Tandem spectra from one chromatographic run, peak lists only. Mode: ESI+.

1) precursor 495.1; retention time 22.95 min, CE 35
333.1   100

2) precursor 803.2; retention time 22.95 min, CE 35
309.0   32
317.2   4
318.0   17
333.1   100
495.1   11
673.0   4

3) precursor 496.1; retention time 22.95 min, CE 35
333.1   100
334.1   75
451.2   4

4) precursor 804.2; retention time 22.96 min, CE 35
308.6   10
309.3   25
310.2   11
317.0   5
318.0   17
333.2   100
334.1   7
375.1   6
495.2   13
496.1   13
659.3   14
673.0   17
692.7   6
729.4   25
730.1   9
786.9   8
788.1   30
790.0   9

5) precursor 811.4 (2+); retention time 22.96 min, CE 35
666.0   24
666.9   6
680.0   69
680.9   14
722.3   10
723.1   15
727.6   8
736.6   100
737.4   25
788.0   17
793.1   8
994.3   5
1065.4   11
1066.5   7
1164.5   22
1165.5   16
1221.5   9
1222.6   10

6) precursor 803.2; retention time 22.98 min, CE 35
290.9   6
309.1   45
318.2   10
333.1   100
471.2   4
495.0   18
496.2   6
672.6   3
681.2   5
736.6   3
763.8   4
780.6   3

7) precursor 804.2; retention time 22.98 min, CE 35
309.1   33
317.6   8
318.2   12
333.1   100
375.1   4
495.1   19
496.1   10
673.6   5
689.7   3
715.4   3
726.1   6
729.3   7

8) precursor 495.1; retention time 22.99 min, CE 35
333.0   100
451.2   3

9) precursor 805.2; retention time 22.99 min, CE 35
292.3   36
309.0   22
318.1   24
333.0   46
334.1   100
335.1   18
357.3   23
358.1   19
376.3   19
423.5   16
451.2   23
467.2   20
482.0   30
495.5   16
597.4   28
659.9   26
710.4   27
773.3   15

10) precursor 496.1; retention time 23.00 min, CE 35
333.1   100
334.1   60
409.2   5
451.2   68
452.2   18

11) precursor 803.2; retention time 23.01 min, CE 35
309.1   38
317.3   4
318.0   11
333.1   100
375.2   4
399.1   3
495.1   14
496.2   7
640.9   3
672.8   7
680.5   6
728.5   6
729.4   10
737.3   4
755.8   3
781.0   5

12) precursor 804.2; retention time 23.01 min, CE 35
309.0   42
318.0   21
333.1   100
334.2   4
375.2   6
495.1   14
496.4   4
640.9   4
716.0   3
773.7   6

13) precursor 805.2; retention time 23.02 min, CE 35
309.2   43
311.1   22
333.1   82
334.1   100
335.1   64
472.3   24
495.1   32
497.2   58
625.3   18
646.4   21
673.4   21
674.3   44
697.3   42
705.5   55
730.6   48
773.0   24
787.5   55
788.3   37

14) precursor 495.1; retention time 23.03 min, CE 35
333.0   96
409.2   13
451.2   100

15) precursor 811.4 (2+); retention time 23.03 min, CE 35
666.0   21
666.8   5
680.0   72
681.0   14
722.6   18
728.0   5
736.5   100
737.4   22
787.8   9
788.5   12
793.5   7
1065.4   8
1066.4   5
1164.5   22
1165.5   14
1166.4   4
1221.5   10
1222.5   9

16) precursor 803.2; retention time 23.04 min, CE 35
291.0   4
309.2   30
317.5   5
318.2   18
333.2   100
495.1   16
496.2   6

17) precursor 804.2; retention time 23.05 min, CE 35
291.1   3
309.0   39
316.9   3
318.1   21
333.0   100
495.0   22
496.0   8
673.3   4
715.5   3
729.5   9
784.6   5

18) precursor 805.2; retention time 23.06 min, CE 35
269.5   20
309.1   69
317.1   25
333.3   96
334.2   30
335.3   42
470.8   37
482.3   20
595.4   39
597.0   26
673.5   44
697.4   24
708.9   33
721.6   63
730.3   52
773.4   100
787.4   37
788.2   21

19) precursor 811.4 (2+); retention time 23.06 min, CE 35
665.8   11
666.4   17
680.0   77
680.9   16
722.3   7
723.1   11
736.5   100
737.4   20
787.7   7
788.4   16
793.1   8
994.3   5
1065.4   9
1066.5   5
1164.5   19
1165.4   19
1221.4   8
1222.5   9

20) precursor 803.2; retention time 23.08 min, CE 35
309.1   24
317.0   6
318.2   20
333.1   100
375.1   3
495.0   16
496.1   5

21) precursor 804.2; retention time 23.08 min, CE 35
309.1   27
317.2   4
318.2   21
333.1   100
334.2   14
495.1   12
496.1   17
673.0   8
729.4   11
730.3   4
787.3   7
788.4   5

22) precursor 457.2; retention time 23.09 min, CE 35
133.2   31
143.2   4
145.2   4
158.2   4
163.2   3
173.2   100
191.1   54
209.1   27
231.1   6
249.0   4
421.0   9
439.2   15

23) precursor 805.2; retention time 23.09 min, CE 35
245.3   16
319.2   26
333.1   100
334.2   59
335.2   34
400.3   16
441.3   18
496.1   38
497.0   27
535.4   22
674.3   34
694.2   17
729.1   45
731.0   38
737.7   22
771.3   37
773.4   32
787.4   16

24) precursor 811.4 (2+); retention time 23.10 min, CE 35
666.1   42
666.9   8
679.8   65
680.5   60
722.6   31
723.5   8
727.6   9
736.2   100
737.0   97
788.0   24
793.1   14
994.3   7
1065.4   14
1066.4   9
1164.5   35
1165.5   27
1221.5   19
1222.6   12

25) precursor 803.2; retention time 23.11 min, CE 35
309.1   21
318.1   17
333.1   100
375.2   3
495.0   10

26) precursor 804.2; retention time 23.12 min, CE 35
309.0   28
318.2   19
333.2   100
334.2   8
375.0   5
495.1   14
496.1   10
659.0   5
673.0   8
729.7   12
745.8   4
784.9   3

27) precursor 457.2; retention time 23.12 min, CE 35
133.2   33
143.4   5
158.1   4
173.2   100
190.6   6
191.2   47
209.1   28
231.1   11
381.1   4
421.1   7
439.2   22
440.1   4

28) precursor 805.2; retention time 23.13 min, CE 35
309.1   29
310.2   18
311.2   9
318.2   61
319.1   22
333.3   51
335.4   87
501.4   17
561.5   12
585.4   8
643.4   10
665.4   12
675.8   15
721.5   33
730.2   100
763.8   45
773.1   17
787.8   30

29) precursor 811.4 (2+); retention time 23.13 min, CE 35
665.8   14
666.5   19
680.0   75
681.0   12
722.3   11
723.0   13
727.6   5
736.5   100
737.3   18
788.1   18
793.0   10
1065.4   9
1066.4   6
1164.5   21
1165.5   15
1166.4   5
1221.5   10
1222.5   8

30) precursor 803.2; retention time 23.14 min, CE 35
309.1   19
317.1   3
318.1   18
333.0   100
375.1   4
494.9   12
496.2   6

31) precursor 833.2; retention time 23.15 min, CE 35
318.1   23
321.0   4
333.1   100
339.1   44
375.2   7
477.1   4
495.1   5
500.9   3
671.2   6
777.3   4

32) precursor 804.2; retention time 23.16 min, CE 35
289.3   12
309.0   22
310.0   31
318.0   21
333.1   100
334.2   57
496.0   60
659.1   35
673.3   60
697.4   14
715.4   12
720.5   16
729.4   62
730.2   65
768.6   19
772.1   12
780.8   12
786.4   21

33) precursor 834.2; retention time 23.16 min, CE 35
318.2   14
321.0   7
332.3   5
333.0   100
334.1   4
339.1   48
340.6   5
375.1   9
477.1   5
495.2   19
671.1   5
695.8   6
787.8   4
793.9   10
802.3   5
809.1   8
814.9   6
816.9   11

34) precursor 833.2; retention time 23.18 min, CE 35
317.2   5
318.2   12
321.2   5
333.1   100
339.0   45
375.1   18
477.1   8
495.0   21
551.0   5
588.8   4
670.9   5
707.8   5
770.4   8
807.7   7
812.1   18
815.0   3

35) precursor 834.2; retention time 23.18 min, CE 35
317.1   5
318.1   14
321.1   4
333.1   100
339.1   45
375.1   5
495.1   14
500.9   4

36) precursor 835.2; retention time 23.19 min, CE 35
332.2   23
333.2   55
334.3   43
339.1   33
379.4   26
673.6   62
682.3   85
687.7   37
696.4   24
732.4   25
735.4   25
752.9   100
763.8   31
785.6   34
794.6   49
800.1   23
803.1   94
804.7   24

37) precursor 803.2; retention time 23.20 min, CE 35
309.0   25
318.2   21
333.1   100
374.9   7
450.5   9
495.9   20
496.5   10
627.2   8
658.8   10
673.1   9
679.8   7
729.3   35
737.0   17
738.3   7
777.5   15
778.1   9
779.6   7
785.3   9

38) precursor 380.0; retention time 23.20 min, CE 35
310.0   8
311.0   30
312.0   100

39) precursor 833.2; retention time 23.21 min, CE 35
318.1   9
333.1   100
339.0   45
375.0   13
477.2   9
495.1   30
546.9   3
635.1   4
671.1   5
695.9   5
787.2   3
792.5   14
814.8   15

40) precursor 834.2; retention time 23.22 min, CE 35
317.1   3
318.1   19
319.2   3
321.1   5
333.1   100
334.1   18
339.0   54
340.1   10
375.1   7
477.1   4
495.1   16
496.1   4

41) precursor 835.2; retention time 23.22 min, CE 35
290.2   11
333.4   15
334.2   10
355.1   12
387.3   8
391.4   12
396.3   10
674.4   11
689.6   23
695.8   23
703.4   15
737.0   19
791.3   31
794.7   38
803.1   100
809.4   12
817.1   10
821.3   14

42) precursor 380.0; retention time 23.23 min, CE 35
310.1   9
311.2   40
312.0   100

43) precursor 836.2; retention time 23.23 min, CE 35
334.3   35
340.9   22
616.1   23
626.5   23
656.4   23
673.2   35
694.5   42
695.8   18
772.8   47
778.1   34
786.1   19
795.1   48
803.6   100
804.7   18
810.6   75
811.4   31
812.5   36
817.4   53

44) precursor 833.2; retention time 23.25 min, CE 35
271.2   5
317.4   7
318.1   18
321.1   9
333.1   100
339.0   43
375.2   17
477.2   9
495.2   18
551.2   4
671.0   6
761.2   4
815.0   8

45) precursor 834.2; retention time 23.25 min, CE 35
318.1   18
321.0   6
333.0   100
339.1   45
375.2   5
495.1   15

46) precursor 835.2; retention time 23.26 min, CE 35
277.8   32
317.5   74
333.1   32
375.8   42
411.3   28
495.0   24
548.8   32
553.2   52
561.2   23
643.6   38
682.0   37
738.6   40
747.3   33
791.0   46
794.8   100
799.9   23
802.8   100
803.6   65

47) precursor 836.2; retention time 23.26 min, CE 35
334.1   32
340.0   14
397.3   15
533.5   14
572.4   19
616.7   26
654.3   15
696.2   28
696.9   31
722.6   17
739.4   15
791.3   14
792.3   15
794.7   42
795.3   18
803.3   30
811.8   100
818.4   34

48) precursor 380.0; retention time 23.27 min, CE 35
310.1   7
311.2   29
312.0   100

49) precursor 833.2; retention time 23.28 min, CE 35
318.2   19
333.1   100
339.1   39
375.1   13
495.1   22
671.2   5
719.6   4
815.0   5

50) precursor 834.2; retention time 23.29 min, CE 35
317.1   4
318.1   14
321.1   4
333.1   100
339.0   44
375.2   3
495.0   18
501.0   4

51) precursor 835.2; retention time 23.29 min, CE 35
333.2   31
334.2   20
371.0   10
497.2   15
571.3   14
642.4   18
673.3   23
687.9   14
695.9   51
697.0   18
713.3   14
739.1   32
752.7   100
794.1   61
802.7   80
803.5   16
809.3   12
817.3   45

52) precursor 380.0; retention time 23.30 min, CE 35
310.0   8
311.0   25
311.9   100

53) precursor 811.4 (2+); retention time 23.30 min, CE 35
666.1   36
680.0   100
680.9   22
722.6   31
723.5   7
727.6   8
736.3   77
737.0   90
788.1   25
793.6   16
995.4   8
1065.4   13
1066.4   7
1164.4   25
1165.4   24
1166.4   8
1221.5   12
1222.5   14

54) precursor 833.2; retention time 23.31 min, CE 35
318.0   17
321.0   5
333.0   100
339.0   43
375.2   6
495.2   15
671.0   4
752.7   4
814.8   4

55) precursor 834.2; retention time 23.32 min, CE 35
268.3   15
318.0   11
333.1   48
334.2   38
339.2   18
646.1   11
693.3   19
695.9   97
714.6   16
752.7   29
760.1   21
791.8   11
794.1   69
800.1   25
802.5   100
813.2   12
815.3   21
816.4   39

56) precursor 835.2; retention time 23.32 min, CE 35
334.5   18
338.9   15
472.2   8
473.5   11
484.2   12
511.4   13
672.9   10
682.0   29
695.9   48
729.8   12
752.3   27
753.7   27
794.3   33
802.6   100
803.4   54
808.2   11
817.6   11
825.6   10

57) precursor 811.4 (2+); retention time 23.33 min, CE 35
308.2   6
666.0   38
679.7   58
680.5   64
722.5   31
727.6   11
736.3   95
737.0   100
788.0   25
793.5   15
994.4   6
1065.4   16
1066.4   10
1164.4   33
1165.5   26
1166.4   7
1221.5   16
1222.5   11

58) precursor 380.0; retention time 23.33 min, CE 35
310.0   8
311.0   31
311.9   100

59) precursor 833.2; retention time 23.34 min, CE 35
317.2   6
318.1   14
321.1   4
333.1   100
339.1   36
495.0   10
524.3   3
554.0   3
672.8   3
815.2   5

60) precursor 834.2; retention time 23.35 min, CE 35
318.2   28
319.2   20
333.1   100
339.0   88
376.2   24
496.0   20
682.1   49
695.8   62
728.6   31
737.8   19
744.0   38
752.5   31
763.6   45
793.6   32
802.3   55
810.7   36
815.0   29
817.7   44

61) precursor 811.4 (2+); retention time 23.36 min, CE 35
666.1   22
666.9   7
680.0   71
681.0   10
722.3   13
723.0   12
727.6   5
736.5   100
737.4   16
787.7   8
788.5   13
793.4   5
1065.4   9
1066.4   6
1164.4   19
1165.5   16
1221.5   10
1222.5   9

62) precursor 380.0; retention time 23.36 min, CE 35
310.1   5
311.2   27
312.0   100

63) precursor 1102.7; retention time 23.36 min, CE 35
339.2   10
391.2   7
485.3   22
486.3   22
487.2   9
514.3   6
607.3   8
608.3   12
647.3   27
648.3   27
665.3   76
666.4   100
874.1   6
892.4   12
893.4   8
989.4   6
1044.4   25
1084.5   38

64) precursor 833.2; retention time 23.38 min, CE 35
318.1   15
321.0   8
333.1   100
339.1   40
354.9   4
375.2   5
495.0   17
500.8   4
528.5   4
642.0   3
670.9   5
721.7   3
767.1   8
772.1   5
810.1   4
815.0   14

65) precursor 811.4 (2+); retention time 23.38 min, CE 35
666.1   26
666.9   5
680.0   74
680.9   16
722.7   18
727.8   9
736.6   100
737.4   21
787.7   7
788.4   14
793.2   9
1065.3   9
1066.4   7
1164.4   20
1165.4   16
1221.4   9
1222.4   9
1223.4   5

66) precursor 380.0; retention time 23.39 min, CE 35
310.1   12
311.2   46
312.0   100

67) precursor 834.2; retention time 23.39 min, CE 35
318.2   48
333.1   59
334.3   18
340.1   22
375.0   23
494.9   19
681.7   33
684.3   21
695.6   89
752.5   31
769.1   37
783.6   29
793.8   31
797.3   27
802.5   100
812.2   47
815.2   26
816.2   22

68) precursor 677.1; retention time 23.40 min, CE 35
286.1   9
288.3   10
332.4   11
420.2   17
425.3   13
447.4   10
473.7   9
514.3   9
522.1   36
526.3   10
534.2   11
608.7   11
626.7   9
630.1   9
644.2   13
658.3   49
659.2   100
660.8   23

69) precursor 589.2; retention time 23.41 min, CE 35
175.2   24
233.3   16
280.3   17
296.3   24
297.1   17
311.2   50
323.3   41
341.2   19
365.1   17
401.3   42
422.3   35
459.2   30
505.2   47
523.2   37
541.1   71
544.3   27
559.1   100
571.3   65

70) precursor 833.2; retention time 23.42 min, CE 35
267.0   11
318.1   23
333.1   100
339.1   26
355.9   10
422.3   6
426.1   5
430.1   6
495.1   16
571.0   5
573.8   5
658.6   9
670.0   8
712.0   6
756.4   13
772.0   10
810.6   7
818.6   12

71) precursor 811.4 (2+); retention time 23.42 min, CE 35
666.2   26
679.8   38
680.5   45
722.6   20
723.4   4
727.6   5
736.6   100
737.5   17
787.8   9
788.6   9
793.1   7
794.0   6
1065.4   10
1066.5   6
1164.4   21
1165.4   13
1221.5   10
1222.5   10

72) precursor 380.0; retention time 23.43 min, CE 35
310.0   9
311.0   32
311.9   100

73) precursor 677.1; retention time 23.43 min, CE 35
244.0   7
352.4   6
363.4   21
383.0   16
389.6   10
411.0   9
485.3   6
488.5   19
521.3   9
538.4   11
547.3   24
580.6   6
617.4   8
626.0   21
627.0   13
645.3   19
658.5   18
659.1   100

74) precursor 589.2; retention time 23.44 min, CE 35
217.5   12
257.0   13
271.2   14
311.1   82
315.0   12
321.1   11
323.2   34
335.2   14
341.1   13
365.1   12
377.1   29
419.2   18
450.1   20
523.1   22
529.3   13
541.0   25
559.0   100
571.1   12

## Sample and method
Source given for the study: Spinacia oleracea
Instrument: LTQ-FT (Thermo Fisher Scientific)
Sample: organism: Spinacia oleracea; treatment: normal film; cultivar: Wasesaradaakari; tissue: leaf
